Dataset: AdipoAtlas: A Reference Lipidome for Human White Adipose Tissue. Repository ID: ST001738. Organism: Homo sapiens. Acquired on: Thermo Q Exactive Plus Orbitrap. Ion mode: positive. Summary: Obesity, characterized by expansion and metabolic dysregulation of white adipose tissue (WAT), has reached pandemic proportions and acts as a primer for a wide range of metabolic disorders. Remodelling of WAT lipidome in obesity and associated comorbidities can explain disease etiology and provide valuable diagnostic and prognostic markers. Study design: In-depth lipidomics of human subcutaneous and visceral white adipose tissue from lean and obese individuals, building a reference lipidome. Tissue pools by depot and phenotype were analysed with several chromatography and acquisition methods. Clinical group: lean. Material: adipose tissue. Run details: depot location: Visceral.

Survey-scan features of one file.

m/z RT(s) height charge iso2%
214.085 464 4.8e5 - -
426.320 465 2.4e6 2 -
158.013 465 1.1e6 - -
180.979 465 8.1e5 - -
588.384 465 5.5e5 3 -
540.331 466 2.2e6 2 -
827.700 466 1.9e6 1 12
186.996 466 1.5e6 - -
727.573 466 1.4e6 1 -
584.357 466 1.4e6 2 -
184.074 466 1.2e6 - -
809.653 466 1.1e6 1 -
734.626 466 1.1e6 - -
833.650 466 9.2e5 1 -
851.641 466 8.9e5 1 -
807.636 466 8.8e5 1 -
783.638 466 7.9e5 1 -
821.651 466 5.9e5 1 -
841.716 466 5.6e5 1 16
797.654 466 5.4e5 1 -
151.098 467 1.6e6 - -
165.077 469 1.4e6 1 -
179.093 469 1.1e6 1 -
156.077 469 6.3e5 - -
161.082 470 1.5e6 1 -
152.082 470 9.1e5 1 -
175.098 470 7.8e5 1 -
223.064 470 6.5e5 - -
202.109 470 5.4e5 1 -
177.114 470 6.1e5 - -
165.051 472 1.7e6 - -
737.641 472 9.0e5 - -
165.114 472 7.0e5 - -
165.077 472 1.2e6 - -
181.029 474 2.8e6 - -
200.997 474 2.1e6 - -
158.013 474 1.0e6 - -
159.970 474 8.5e5 - -
677.560 474 7.1e5 1 -
180.979 474 6.5e5 - -
584.357 474 3.4e6 2 -
773.654 474 3.1e6 1 14
745.622 474 2.3e6 1 12
157.975 474 2.2e6 - -
758.626 474 1.9e6 - -
184.074 474 1.7e6 - -
809.651 474 1.5e6 1 -
781.620 474 1.4e6 1 -
540.331 474 9.6e5 1 -
518.318 474 7.6e5 - -
413.312 474 7.3e5 2 -
388.801 474 6.3e5 2 -
300.301 474 5.9e5 1 -
385.145 474 5.7e5 - -
186.996 474 5.5e5 - -
837.683 474 5.2e5 1 -
831.695 474 5.1e5 1 -
399.296 474 4.8e5 2 -
223.064 475 5.4e5 - -
363.163 476 3.4e6 1 -
341.181 476 1.7e6 1 -
379.137 476 9.5e5 - -
385.145 476 9.1e5 - -
386.238 476 6.3e5 1 -
751.572 476 5.2e5 - -
753.588 479 2.9e6 1 7
385.144 479 7.5e5 - -
385.280 479 6.9e5 2 -
164.128 480 3.1e6 1 -
585.360 480 9.4e5 - -
715.575 480 5.2e5 1 -
741.531 480 1.1e6 1 -
151.098 481 1.8e6 - -
179.093 481 1.1e6 - -
165.114 481 9.4e5 - -
175.098 481 6.3e5 - -
156.077 481 5.4e5 - -
202.109 481 5.3e5 - -
216.086 482 2.7e6 - -
231.116 482 2.4e6 - -
164.128 482 1.7e6 - -
371.265 483 2.9e6 2 -
391.778 483 1.4e6 2 -
722.548 483 1.1e6 2 -
383.789 483 8.7e5 2 -
228.069 483 7.8e5 - -
175.892 483 5.0e5 - -
400.764 483 4.9e5 2 -
151.098 483 1.7e6 - -
175.098 483 6.5e5 - -
691.566 484 8.7e5 - -
216.086 485 2.6e6 - -
428.374 486 1.7e6 1 -
741.531 486 1.1e6 1 -
711.542 486 7.6e5 1 -
518.318 486 7.6e5 - -
727.563 486 7.2e5 - -
186.996 486 1.6e6 - -
268.999 486 1.0e6 - -
284.973 486 4.8e5 - -
165.114 487 8.0e5 - -
697.526 488 2.1e6 1 10
673.529 488 1.2e6 1 -
721.586 488 8.4e5 1 -
159.970 489 8.1e5 - -
606.872 489 8.0e5 - -
180.979 489 7.4e5 - -
175.985 489 6.6e5 - -
508.377 489 6.4e5 1 -
661.528 489 5.9e5 1 -
222.005 489 5.3e5 - -
165.114 490 1.1e6 - -
167.093 490 6.6e5 - -
184.074 493 1.6e6 - -
719.570 493 1.2e6 1 -
424.342 493 9.6e5 1 -
506.361 493 7.8e5 - -
343.234 493 7.6e5 2 -
685.469 493 7.2e5 1 -
363.747 493 6.3e5 2 -
223.064 494 5.1e5 - -
163.098 495 3.5e6 1 -
165.077 495 1.2e6 - -
161.082 495 1.2e6 - -
152.082 495 7.9e5 - -
175.098 495 6.6e5 - -
156.077 495 4.9e5 - -
400.343 496 3.1e6 1 2
544.340 496 9.6e5 1 -
184.074 499 1.0e6 - -
546.355 499 8.9e5 - -
398.327 499 4.8e5 - -
157.975 500 2.3e6 - -
551.382 500 2.0e6 1 -
158.013 500 1.2e6 1 -
528.394 500 1.1e6 - -
159.970 500 9.2e5 - -
180.979 500 9.0e5 - -
158.973 500 8.1e5 - -
502.328 500 7.2e5 1 -
540.833 500 6.2e5 - -
175.986 500 6.0e5 - -
158.154 500 5.8e5 - -
567.356 500 5.3e5 - -
161.082 501 1.5e6 1 -
175.098 501 8.7e5 - -
370.296 503 5.6e5 - -
268.999 504 9.5e5 - -
156.077 504 6.7e5 - -
165.051 505 3.1e6 1 -
153.114 505 2.7e6 1 5
200.997 505 2.1e6 - -
568.341 505 1.6e6 1 -
486.255 505 1.5e6 1 -
199.999 505 1.4e6 1 -
372.311 505 1.0e6 1 -
491.211 505 1.0e6 1 -
184.074 505 9.1e5 - -
542.323 505 9.1e5 - -
186.996 505 8.9e5 - -
550.388 505 8.3e5 1 -
222.005 505 7.8e5 - -
183.062 505 6.3e5 - -
203.996 505 4.9e5 - -
192.125 505 1.0e6 1 -
167.129 505 9.7e5 1 -
155.129 505 6.1e5 - -
180.125 505 5.9e5 - -
194.140 505 5.8e5 - -
169.109 505 5.8e5 - -
222.055 505 5.2e5 - -
179.129 505 5.0e5 - -
223.064 506 6.0e5 - -
153.114 507 3.0e6 - -
151.098 507 2.7e6 - -
165.114 507 1.7e6 1 -
161.082 507 1.5e6 - -
165.077 507 1.3e6 - -
179.093 507 1.2e6 1 -
178.109 507 1.0e6 - -
190.109 507 9.1e5 - -
152.082 507 8.9e5 - -
154.098 507 8.7e5 - -
167.093 507 8.7e5 1 -
177.114 507 7.4e5 - -
175.098 507 7.2e5 - -
176.093 507 6.9e5 - -
202.109 507 6.9e5 - -
158.093 507 6.9e5 - -
188.093 507 5.1e5 - -
204.125 507 5.1e5 - -
166.098 507 5.1e5 - -
199.189 508 8.3e5 - -
518.323 508 2.1e6 1 -
540.331 508 1.1e6 - -
184.074 508 1.0e6 - -
199.039 508 8.0e5 - -
534.296 508 5.1e5 - -
586.835 508 4.8e5 2 -
566.322 509 8.9e5 1 -
570.356 509 5.2e5 1 -
223.064 510 4.9e5 - -
429.171 511 2.6e6 - -
430.265 511 7.9e5 - -
562.328 511 6.9e5 - -
423.163 511 8.6e5 1 10
494.325 511 8.2e5 1 -
151.098 512 1.6e6 - -
186.996 512 1.1e6 - -
548.372 512 5.9e5 - -
430.174 512 4.8e5 - -
284.177 513 9.1e5 2 -
529.379 513 5.4e5 - -
529.421 513 5.3e5 - -
567.356 515 1.9e6 1 -
510.356 515 1.8e6 1 6
628.383 515 1.7e6 2 -
482.325 515 7.3e5 - -
560.312 515 6.6e5 1 -
627.368 515 6.5e5 1 -
550.376 515 6.0e5 - -
167.093 515 5.8e5 - -
1079.774 515 5.5e5 1 19
787.669 515 5.5e5 - -
151.098 515 1.8e6 - -
222.005 515 5.8e5 - -
165.077 516 1.5e6 - -
161.082 516 1.5e6 - -
179.093 516 1.1e6 1 -
152.082 516 9.2e5 - -
175.098 516 7.9e5 - -
542.323 517 1.6e6 1 -
223.064 518 8.0e5 - -
216.086 519 3.7e6 - -
212.074 519 2.7e6 - -
165.077 519 1.6e6 1 -
542.322 519 2.7e6 1 -
584.357 519 2.5e6 2 -
524.372 519 2.2e6 1 -
151.098 519 2.0e6 - -
551.382 519 1.5e6 1 -
402.234 519 9.7e5 1 -
510.356 519 9.4e5 1 -
528.394 519 9.0e5 - -
544.339 519 6.8e5 1 -
558.296 519 5.6e5 - -
703.575 520 5.9e5 1 -
184.074 520 5.7e5 - -
158.013 521 1.0e6 - -
190.109 521 5.7e5 1 -
594.308 521 5.2e5 1 -
1013.655 522 5.2e5 1 -
534.296 522 1.8e6 1 -
165.051 524 2.5e6 - -
482.325 524 2.1e6 1 -
200.997 524 1.8e6 1 15
562.344 524 1.4e6 2 -
199.999 524 1.1e6 - -
180.979 524 7.7e5 - -
222.005 524 5.6e5 - -
186.996 524 5.3e5 - -
161.082 526 1.1e6 - -
151.098 526 1.7e6 - -
165.114 526 1.1e6 - -
175.098 526 6.6e5 - -
190.109 526 6.1e5 - -
154.098 526 6.0e5 - -
494.325 527 2.4e6 1 -
518.323 527 1.4e6 - -
482.325 528 2.9e6 1 3
562.344 528 1.8e6 2 -
529.400 528 1.4e6 1 -
584.357 528 9.9e5 2 -
268.999 528 8.0e5 - -
186.996 528 7.0e5 - -
522.356 528 5.3e5 1 -
165.051 529 2.7e6 1 16
157.975 529 1.8e6 - -
199.999 529 1.2e6 - -
158.013 529 1.0e6 - -
199.039 529 8.5e5 - -
180.979 529 8.2e5 - -
159.970 529 7.5e5 - -
158.973 529 6.9e5 - -
222.005 529 5.7e5 - -
175.986 529 5.6e5 - -
183.062 529 5.6e5 - -
158.154 529 4.9e5 1 -
171.149 529 4.8e5 - -
154.059 531 6.6e5 - -
151.098 532 1.5e6 - -
161.082 532 1.1e6 - -
223.064 532 6.7e5 - -
154.098 533 6.0e5 - -
175.098 533 5.7e5 - -
468.309 534 1.5e6 - -
167.093 534 6.4e5 - -
562.846 534 5.9e5 - -
608.848 534 5.1e5 2 -
630.861 534 5.1e5 2 -
186.996 535 6.6e5 - -
268.999 535 5.9e5 - -
165.051 536 2.5e6 - -
530.282 536 1.2e6 1 -
562.344 536 1.1e6 - -
510.393 536 7.4e5 1 -
222.005 536 5.4e5 - -
157.975 538 2.3e6 1 37
451.215 538 1.6e6 1 -
508.377 538 1.5e6 1 -
180.979 538 9.0e5 - -
175.986 538 5.9e5 - -
211.013 538 4.9e5 - -
165.114 539 9.3e5 - -
167.093 539 7.7e5 - -
214.085 539 5.9e5 - -
190.109 539 5.5e5 - -
161.082 539 1.2e6 1 -
175.098 539 6.1e5 - -
202.109 539 5.0e5 1 -
650.396 541 1.5e6 2 -
473.198 541 7.8e5 1 -
584.357 541 7.5e5 2 -
180.979 541 5.1e5 - -
606.370 543 2.6e6 2 -
451.216 543 7.2e5 - -
562.344 543 5.2e5 2 -
508.377 543 5.0e5 1 -
530.282 543 4.8e5 - -
157.975 544 2.1e6 - -
165.077 546 1.1e6 - -
175.098 546 5.9e5 - -
165.051 547 3.0e6 - -
482.361 547 2.4e6 1 -
222.055 547 5.1e5 - -
628.885 548 2.5e6 2 -
584.357 548 1.7e6 2 -
186.996 548 7.1e5 - -
175.098 548 6.7e5 1 -
222.005 548 5.5e5 - -
161.082 548 1.5e6 - -
165.077 548 1.5e6 - -
223.064 548 7.3e5 - -
202.109 548 5.7e5 - -
164.101 548 4.8e5 - -
157.975 550 2.3e6 - -
584.357 550 1.9e6 2 -
606.370 550 1.3e6 2 -
161.082 551 7.1e5 - -
199.999 552 1.2e6 1 -
718.550 552 1.1e6 1 10
199.189 552 8.1e5 1 -
175.098 553 5.1e5 - -
151.098 553 1.6e6 - -
268.999 555 5.4e5 - -
222.005 555 4.9e5 - -
165.051 555 2.9e6 - -
584.357 555 1.6e6 2 -
158.013 555 1.2e6 1 -
158.973 555 8.6e5 - -
180.979 555 8.1e5 - -
163.098 558 3.2e6 - -
165.077 558 1.1e6 - -
161.082 558 1.0e6 - -
152.082 558 8.6e5 1 -
154.098 558 6.6e5 1 -
175.098 558 6.5e5 - -
202.109 558 4.8e5 - -
151.098 559 1.7e6 - -
161.082 559 1.1e6 - -
630.861 559 5.8e5 - -
165.114 560 1.1e6 - -
651.400 560 1.0e6 - -
190.109 560 6.9e5 - -
175.098 560 6.8e5 - -
223.064 562 6.5e5 - -
165.051 565 2.7e6 1 18
574.308 565 1.1e6 1 -
584.357 565 9.6e5 2 -
165.077 566 1.2e6 - -
161.082 566 1.1e6 - -
175.098 566 6.6e5 - -
186.996 566 5.4e5 - -
495.242 569 1.7e6 1 -
199.999 569 1.3e6 - -
517.224 569 9.4e5 - -
655.352 569 5.7e5 2 -
652.874 569 5.2e5 2 -
672.410 569 3.3e6 2 -
650.898 569 2.9e6 2 -
606.370 569 2.2e6 2 -
222.005 569 5.4e5 - -
222.055 569 4.9e5 - -
153.114 570 1.9e6 1 -
192.125 570 6.7e5 - -
268.999 570 6.5e5 - -
167.129 570 6.0e5 - -
194.140 570 5.1e5 - -
161.082 571 1.0e6 1 -
161.082 574 8.2e5 - -
